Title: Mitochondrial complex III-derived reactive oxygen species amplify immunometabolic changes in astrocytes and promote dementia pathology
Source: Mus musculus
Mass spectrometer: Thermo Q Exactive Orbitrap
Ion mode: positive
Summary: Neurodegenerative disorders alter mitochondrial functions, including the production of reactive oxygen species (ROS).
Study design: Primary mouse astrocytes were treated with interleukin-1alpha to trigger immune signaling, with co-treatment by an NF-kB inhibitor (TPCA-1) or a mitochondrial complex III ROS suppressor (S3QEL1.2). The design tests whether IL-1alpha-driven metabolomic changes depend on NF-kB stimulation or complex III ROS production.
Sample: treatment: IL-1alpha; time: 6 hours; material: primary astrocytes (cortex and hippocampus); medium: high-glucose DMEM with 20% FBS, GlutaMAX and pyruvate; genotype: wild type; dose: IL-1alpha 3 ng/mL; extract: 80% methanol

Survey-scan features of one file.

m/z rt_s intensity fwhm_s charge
195.010 640 1.0e5 23 -
170.993 640 6.4e4 13 -
264.107 640 5.8e4 19 -
289.929 640 4.6e4 8 -
870.077 641 8.0e4 12 -
124.075 641 5.8e4 11 -
164.070 641 4.0e4 5 -
138.091 641 3.8e4 11 -
127.039 643 5.2e4 17 -
718.023 643 4.6e4 6 -
195.036 643 4.5e4 13 -
186.076 643 4.2e4 10 -
129.102 643 3.7e4 8 -
198.965 645 1.4e5 14 -
542.068 645 9.0e4 14 -
120.055 645 4.5e4 11 -
140.107 645 4.0e4 8 -
716.026 645 3.8e4 5 -
172.152 645 3.1e4 7 -
124.058 646 1.9e5 29 -
73.789 646 1.2e5 11 -
200.962 646 1.2e5 17 -
343.546 646 1.2e5 10 -
168.043 646 1.1e5 11 -
258.117 646 8.1e4 8 -
686.591 646 7.8e4 7 -
564.036 646 5.9e4 7 -
183.034 646 5.8e4 16 -
546.026 646 5.6e4 5 -
203.006 646 5.5e4 12 -
73.788 646 4.8e4 8 -
686.097 647 2.7e5 14 -
116.034 647 7.9e4 8 -
157.060 647 4.9e4 12 -
188.091 647 3.2e4 12 -
254.069 648 1.2e5 17 -
392.047 648 8.5e4 6 -
322.106 648 7.1e4 16 -
181.028 648 5.2e4 18 -
122.027 648 4.4e4 12 -
93.066 648 4.0e4 6 -
199.056 649 3.8e5 12 -
146.045 649 2.6e5 14 -
106.046 649 1.9e5 4 -
288.105 649 1.7e5 13 -
130.046 649 1.7e5 13 -
87.055 649 1.6e5 10 -
675.100 649 1.4e5 12 2
180.061 649 1.4e5 8 -
214.067 649 1.3e5 16 -
462.058 649 1.1e5 11 2
77.036 649 9.7e4 10 -
201.053 649 9.7e4 12 -
80.948 649 9.3e4 11 -
274.009 649 9.2e4 10 -
221.088 649 8.0e4 8 -
371.550 649 7.4e4 7 -
172.060 649 7.4e4 10 -
145.061 649 7.4e4 14 -
119.058 649 7.3e4 14 -
463.058 649 6.8e4 10 -
175.012 649 6.4e4 10 -
94.052 649 6.4e4 18 -
128.107 649 6.2e4 13 -
142.086 649 6.0e4 28 -
237.012 649 5.9e4 10 -
154.016 649 5.3e4 10 -
288.084 649 5.0e4 10 -
168.065 649 4.7e4 10 -
164.082 649 4.3e4 8 -
98.071 651 3.7e5 5 -
451.074 651 3.4e5 11 2
188.066 651 2.3e5 11 -
390.050 651 2.0e5 8 -
155.042 651 1.9e5 11 -
313.064 651 1.6e5 8 -
204.134 651 1.6e5 11 -
273.107 651 1.5e5 11 -
320.036 651 1.5e5 11 -
298.053 651 1.5e5 11 -
216.052 651 1.4e5 12 -
173.021 651 1.4e5 11 -
350.101 651 1.2e5 16 -
130.061 651 1.2e5 14 -
147.061 651 1.2e5 7 -
312.136 651 9.0e4 8 -
161.092 651 8.3e4 27 -
228.110 651 8.0e4 11 -
266.059 651 7.7e4 7 -
335.046 651 7.4e4 6 -
782.630 651 7.0e4 7 -
265.069 651 6.3e4 10 -
240.142 651 6.2e4 16 -
169.133 651 4.6e4 12 -
253.085 652 5.9e4 10 -
112.087 652 5.2e4 14 -
418.192 653 2.2e5 10 -
413.102 653 2.2e5 11 -
249.095 653 2.0e5 11 -
156.070 653 2.0e5 11 -
